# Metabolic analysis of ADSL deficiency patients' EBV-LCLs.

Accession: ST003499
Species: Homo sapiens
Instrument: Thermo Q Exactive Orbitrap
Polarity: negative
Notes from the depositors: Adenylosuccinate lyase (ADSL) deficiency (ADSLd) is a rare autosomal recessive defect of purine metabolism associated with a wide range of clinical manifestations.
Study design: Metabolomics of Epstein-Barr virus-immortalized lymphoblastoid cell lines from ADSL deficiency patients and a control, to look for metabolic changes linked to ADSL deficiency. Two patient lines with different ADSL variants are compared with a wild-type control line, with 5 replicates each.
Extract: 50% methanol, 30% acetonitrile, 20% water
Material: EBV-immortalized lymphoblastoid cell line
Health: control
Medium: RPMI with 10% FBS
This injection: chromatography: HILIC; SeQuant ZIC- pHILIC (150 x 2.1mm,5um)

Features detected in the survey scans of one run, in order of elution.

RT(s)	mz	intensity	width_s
615	82.030	1.2e5	45
615	191.020	1.0e5	7
615	155.035	9.7e4	10
615	207.830	8.8e4	10
616	635.201	2.8e5	13
616	131.053	9.3e4	13
616	190.016	8.8e4	4
616	72.993	7.8e4	4
616	128.048	7.2e4	12
617	467.149	5.8e5	13
617	111.020	4.9e5	15
617	95.025	3.4e5	18
617	145.032	1.3e5	6
617	108.022	1.2e5	6
617	145.094	1.1e5	12
617	227.129	8.0e4	18
617	109.030	7.6e4	19
619	129.092	6.6e5	24
619	132.043	2.7e5	14
619	135.045	2.6e5	450
619	263.100	1.7e5	6
619	205.832	1.6e5	159
619	215.029	1.5e5	11
619	803.251	1.2e5	8
619	145.015	1.0e5	9
619	334.106	7.6e4	8
619	183.103	6.6e4	20
620	321.080	2.2e5	9
620	97.041	1.9e5	35
620	453.133	1.5e5	8
620	371.131	1.4e5	18
620	621.185	1.3e5	9
620	199.098	8.2e4	26
620	139.040	7.3e4	14
620	99.020	6.5e4	42
620	216.830	5.9e4	18
620	208.098	5.5e4	36
621	285.082	6.0e5	10
621	219.164	1.1e5	18
621	249.055	1.0e5	18
621	94.992	8.5e4	9
621	72.009	8.1e4	19
621	187.004	7.3e4	15
622	305.012	6.3e5	11
622	193.021	1.9e5	11
622	240.144	1.1e5	31
622	489.131	1.1e5	6
622	176.817	1.1e5	14
622	487.178	9.7e4	14
622	137.036	9.6e4	18
622	177.023	9.5e4	10
622	357.077	8.5e4	9
622	214.049	8.1e4	8
622	149.061	6.3e4	15
622	307.064	5.8e4	5
624	98.025	6.4e5	88
624	178.815	1.6e5	14
624	343.062	1.1e5	9
624	219.187	1.1e5	13
624	114.902	5.9e4	18
624	397.005	5.9e4	13
625	96.009	5.2e5	118
625	143.916	2.4e5	8
625	216.024	1.6e5	11
625	341.109	1.2e5	15
625	258.992	1.1e5	10
625	473.163	8.3e4	8
625	298.985	7.4e4	8
625	382.989	6.0e4	8
625	279.233	5.7e4	25
626	145.051	3.1e5	36
626	80.917	2.0e5	16
626	273.008	1.7e5	10
626	126.905	1.3e5	20
626	206.047	9.9e4	13
626	222.765	8.4e4	9
626	313.001	6.8e4	6
626	84.991	6.2e4	19
626	103.004	6.2e4	9
626	181.014	5.7e4	14
626	127.015	5.7e4	23
626	262.145	5.4e4	15
628	124.007	3.8e5	6
628	184.968	2.6e5	13
628	166.957	1.7e5	16
628	122.968	1.6e5	14
628	142.917	1.1e5	14
628	140.978	1.0e5	11
628	144.029	9.7e4	15
628	250.037	8.2e4	13
628	146.966	7.1e4	9
628	241.012	5.6e4	16
628	139.976	5.4e4	14
629	154.947	4.7e5	13
629	174.955	2.4e5	11
629	228.932	1.9e5	10
629	156.943	1.4e5	14
629	188.939	1.2e5	13
629	140.919	1.1e5	9
629	294.904	9.4e4	5
629	313.931	8.3e4	6
629	233.924	7.2e4	6
629	310.902	6.1e4	6
630	74.025	4.5e5	6
630	232.925	4.0e5	10
630	173.957	3.4e5	10
630	162.960	3.2e5	10
630	125.900	2.9e5	30
630	664.119	2.5e5	10
630	78.919	2.4e5	13
630	252.884	1.0e5	10
630	208.935	9.3e4	8
630	119.035	9.2e4	18
630	404.105	8.2e4	8
630	390.020	6.4e4	9
630	225.077	6.1e4	16
630	334.897	6.0e4	6
631	235.954	1.7e5	13
631	254.882	1.0e5	11
631	94.993	8.9e4	11
633	170.997	8.0e5	18
633	278.001	5.4e5	6
633	368.038	4.6e5	10
633	372.023	1.2e5	6
633	411.090	9.5e4	7
633	273.992	9.4e4	6
633	140.986	5.4e4	18
634	350.041	2.5e5	8
634	99.045	2.4e5	19
634	321.131	8.1e4	9
634	71.014	8.1e4	20
634	260.024	7.2e4	13
634	216.088	7.0e4	14
634	205.072	6.8e4	15
634	283.155	5.4e4	14
635	195.906	6.2e5	6
635	140.072	4.2e5	44
635	215.056	2.5e5	40
635	229.072	1.6e5	26
635	243.087	1.4e5	19
635	174.077	1.2e5	10
635	166.023	1.1e5	102
635	217.072	9.5e4	20
635	257.103	8.7e4	15
635	200.057	8.6e4	13
635	293.081	8.2e4	8
635	331.072	8.1e4	5
635	675.123	8.0e4	6
635	241.072	7.0e4	18
635	261.098	6.7e4	8
635	74.994	6.4e4	16
635	220.083	6.4e4	19
635	223.109	6.0e4	6
636	105.936	5.8e5	51
636	653.140	2.7e5	8
636	306.132	1.8e5	18
636	306.106	1.6e5	13
636	288.066	1.6e5	9
636	366.990	1.5e5	13
636	515.092	1.1e5	14
636	259.082	1.1e5	9
636	228.099	9.5e4	6
636	322.072	8.2e4	6
638	635.144	3.5e5	10
638	304.061	2.0e5	11
638	519.076	2.0e5	9
638	306.127	1.8e5	13
638	424.034	1.6e5	9
638	262.087	1.6e5	13
638	679.108	1.2e5	9
638	199.007	1.2e5	24
638	498.097	1.1e5	6
638	201.040	1.1e5	14
638	153.533	8.5e4	6
639	96.970	8.0e5	6
639	305.045	2.8e5	15
639	657.126	1.8e5	11
639	369.988	1.1e5	15
639	177.040	9.8e4	21
639	260.089	9.5e4	6
639	344.024	9.2e4	8
640	613.161	6.2e5	10
640	125.900	3.5e5	29
640	76.521	2.4e5	11
640	257.078	2.1e5	8
640	367.990	1.7e5	14
640	666.130	1.6e5	12
640	493.109	1.4e5	13
640	170.046	6.9e4	15
641	110.985	8.0e5	13
641	272.089	7.7e5	11
641	475.112	6.1e5	13
641	497.094	5.4e5	13
641	78.959	1.9e5	10
641	86.025	1.9e5	277
641	188.963	1.6e5	8
641	144.067	1.4e5	19
641	102.046	6.4e4	11
641	251.148	5.9e4	31
643	202.003	4.2e5	14
